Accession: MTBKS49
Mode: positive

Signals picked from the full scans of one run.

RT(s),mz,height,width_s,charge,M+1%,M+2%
262,147.939,5.8e1,4,-,-,-
263,140.996,7.0e1,12,-,-,-
263,598.174,5.9e1,4,-,-,-
263,519.053,5.5e1,4,-,-,-
263,699.096,4.6e1,4,-,-,-
263,725.233,8.9e1,3,-,-,-
263,617.146,8.5e1,2,-,-,-
263,697.102,8.1e1,5,-,-,-
263,560.075,5.5e1,4,-,-,-
263,562.065,5.4e1,4,-,-,-
263,149.936,5.0e1,6,-,-,-
264,316.034,6.4e1,3,-,-,-
265,484.249,2.4e2,4,-,-,-
265,160.046,1.8e2,3,-,-,-
265,206.082,1.6e2,4,-,-,-
265,333.095,8.2e1,2,-,-,-
265,365.120,2.1e2,4,1,23,-
265,233.092,1.4e2,4,-,-,-
265,223.109,1.3e2,3,-,-,-
265,133.976,4.7e1,18,-,-,-
266,399.026,1.3e2,3,-,-,-
266,771.244,7.8e1,3,1,47,-
266,135.118,7.7e1,3,-,-,-
266,389.110,7.1e1,2,-,-,-
266,186.982,7.0e1,8,-,-,-
266,355.178,5.7e1,3,-,-,-
267,537.001,1.5e2,3,1,28,-
268,237.072,1.1e2,3,-,-,-
268,411.140,7.4e1,3,-,-,-
268,147.935,6.4e1,34,-,-,-
268,158.963,1.3e2,19,-,-,-
268,420.758,1.1e2,3,-,-,-
268,141.962,7.9e1,7,-,-,-
268,125.967,5.5e1,19,-,-,-
268,178.993,5.3e1,11,-,-,-
268,177.058,5.0e1,11,-,-,-
268,149.933,4.7e1,4,-,-,-
269,145.956,9.5e1,18,-,-,-
269,101.967,8.2e1,18,-,-,-
269,137.965,5.3e1,7,-,-,-
269,207.140,2.1e2,3,1,16,-
269,225.150,9.3e1,3,-,-,-
269,140.954,8.2e1,13,-,-,-
269,141.959,7.9e1,5,-,-,-
269,439.246,6.6e1,4,-,-,-
269,137.967,6.1e1,14,-,-,-
270,143.961,2.2e2,19,-,-,-
270,711.186,2.1e2,2,-,-,-
270,182.082,6.3e1,2,-,-,-
270,182.965,6.0e1,10,-,-,-
270,147.046,1.7e2,3,-,-,-
270,114.961,5.9e1,13,-,-,-
270,181.124,4.8e1,4,-,-,-
271,696.134,8.4e1,7,-,-,-
271,548.069,5.2e1,2,-,-,-
272,1206.275,9.4e1,6,-,-,-
272,1286.238,6.4e1,4,1,86,-
272,1207.556,4.9e1,3,-,-,-
273,1064.206,1.9e2,5,1,105,49
273,342.215,1.9e2,3,-,-,-
273,582.565,1.7e2,3,-,-,-
273,163.134,1.5e2,3,-,-,-
273,959.273,1.5e2,4,-,-,-
273,583.052,1.3e2,5,-,-,-
273,434.781,1.1e2,4,-,-,-
273,580.562,9.9e1,3,-,-,-
273,1764.477,7.8e1,3,-,-,-
273,1503.356,6.8e1,4,1,79,57
273,1164.359,5.7e1,4,-,-,-
273,1798.455,5.6e1,3,-,-,-
273,356.231,5.3e1,2,-,-,-
273,1735.530,4.6e1,3,-,-,-
273,434.877,2.2e2,3,-,-,-
273,581.703,1.8e2,3,-,-,-
273,582.860,1.7e2,4,3,82,-
273,1158.351,1.6e2,3,1,31,13
273,435.880,1.4e2,3,-,-,-
273,1789.437,1.4e2,4,1,94,-
273,1195.308,1.0e2,4,1,70,-
273,1359.331,9.8e1,3,-,-,-
273,436.463,9.5e1,3,-,-,-
273,1282.234,7.3e1,5,1,119,100
273,1361.329,6.9e1,4,-,-,-
273,1792.941,6.8e1,3,1,80,-
273,1502.343,5.6e1,4,2,115,-
273,528.211,5.6e1,4,-,-,-
274,1211.266,2.3e2,5,1,57,-
274,1285.239,1.0e2,5,-,-,-
274,1346.261,8.4e1,3,1,94,-
274,585.190,8.0e1,5,-,-,-
274,1207.274,7.2e1,5,-,-,-
274,925.156,6.7e1,4,-,-,-
274,1848.386,5.4e1,4,1,121,-
274,1736.509,5.1e1,3,-,-,-
274,1208.259,4.6e1,4,-,-,-
274,1919.334,4.5e1,4,-,-,-
274,1210.261,1.7e2,5,-,-,-
274,582.057,1.3e2,4,-,-,-
274,735.336,9.4e1,4,-,-,-
274,531.828,5.4e1,6,2,69,-
275,449.111,1.7e2,3,-,-,-
275,674.122,1.6e2,4,1,41,-
275,596.180,1.0e2,3,-,-,-
275,680.125,7.4e1,7,-,-,-
275,701.054,6.0e1,6,-,-,-
275,548.077,5.8e1,3,-,-,-
275,637.094,5.4e1,5,-,-,-
275,717.151,2.4e2,6,1,32,48
275,694.134,1.8e2,6,1,36,-
275,632.092,1.3e2,7,-,-,-
275,635.100,9.0e1,6,-,-,-
275,704.060,8.8e1,3,-,-,-
275,529.075,7.2e1,3,-,-,-
275,534.056,7.2e1,6,-,-,-
275,715.126,6.3e1,4,-,-,-
275,646.105,6.1e1,6,-,-,-
275,697.145,5.2e1,6,-,-,-
275,206.080,4.8e1,2,-,-,-
276,503.196,2.4e2,3,-,-,-
276,674.116,1.7e2,5,-,-,-
276,111.019,1.5e2,5,-,-,-
276,705.065,7.1e1,4,-,-,-
276,321.147,5.0e1,3,-,-,-
277,1821.465,1.2e2,3,-,-,-
277,951.164,1.2e2,4,-,-,-
277,1823.463,8.6e1,3,-,-,-
277,1247.271,4.9e1,3,-,-,-
277,734.075,4.8e1,4,-,-,-
277,1273.294,2.1e2,2,1,70,-
277,1097.220,2.0e2,3,-,-,-
277,711.116,1.6e2,3,1,41,50
277,708.132,1.6e2,3,1,49,-
277,1127.232,1.4e2,3,-,-,-
277,631.167,1.4e2,3,-,-,-
277,1129.230,1.4e2,3,-,-,-
277,1099.223,1.2e2,4,-,-,-
277,1852.474,1.2e2,2,1,94,-
277,603.098,1.0e2,3,-,-,-
277,724.147,9.9e1,4,-,-,-
277,1239.351,8.7e1,2,-,-,-
277,953.164,8.3e1,4,-,-,-
277,948.156,8.3e1,3,-,-,-
277,1882.497,7.4e1,2,-,-,-
277,1094.211,6.2e1,3,-,-,-
277,737.074,6.0e1,4,-,-,-
277,726.150,5.4e1,2,-,-,-
277,1095.232,5.3e1,4,-,-,-
277,979.172,4.5e1,3,-,-,-
278,747.158,1.3e2,4,1,52,-
278,317.068,1.3e2,4,-,-,-
278,558.075,1.0e2,3,-,-,-
278,662.104,7.9e1,3,-,-,-
278,983.169,7.9e1,2,-,-,-
278,564.067,6.2e1,4,-,-,-
278,529.268,5.9e1,2,-,-,-
278,460.126,8.6e1,2,-,-,-
278,165.055,6.2e1,3,-,-,-
278,331.155,6.0e1,3,-,-,-
279,147.045,1.9e2,4,-,-,-
279,231.976,6.8e1,3,-,-,-
279,137.964,4.7e1,4,-,-,-
279,441.153,8.7e1,3,-,-,-
279,783.315,6.0e1,3,-,-,-
280,292.203,2.2e2,3,1,20,-
280,437.150,2.1e2,2,-,-,-
280,308.095,9.9e1,5,-,-,-
280,603.211,6.7e1,6,-,-,-
280,413.041,1.2e2,3,-,-,-
281,292.084,9.1e1,4,-,-,-
281,141.961,7.4e1,27,-,-,-
282,130.066,1.6e2,3,-,-,-
282,310.096,7.3e1,5,-,-,-
282,125.964,5.8e1,4,-,-,-
283,114.961,4.8e1,19,-,-,-
283,560.267,7.5e1,3,-,-,-
283,667.187,5.4e1,2,-,-,-
284,500.264,1.4e2,5,-,-,-
284,343.119,6.2e1,5,-,-,-
285,489.144,1.5e2,4,-,-,-
285,325.109,1.4e2,4,-,-,-
285,458.120,8.2e1,2,-,-,-
285,179.071,5.2e1,3,-,-,-
285,561.075,5.0e1,3,1,56,-
285,373.130,1.2e2,3,-,-,-
285,292.203,1.1e2,3,1,25,-
286,113.965,8.6e1,80,-,-,-
286,182.964,5.4e1,13,-,-,-
287,451.113,9.4e1,4,-,-,-
287,193.051,9.3e1,3,-,-,-
287,595.171,8.6e1,12,1,41,-
288,336.987,1.8e2,3,-,-,-
288,147.046,1.8e2,3,-,-,-
288,165.055,5.1e1,3,-,-,-
288,271.091,4.7e1,3,-,-,-
288,415.295,7.8e1,3,-,-,-
288,525.202,4.6e1,4,-,-,-
289,512.210,2.4e2,2,-,-,-
289,471.133,1.3e2,4,-,-,-
289,336.101,4.9e1,4,-,-,-
289,417.970,4.7e1,4,-,-,-
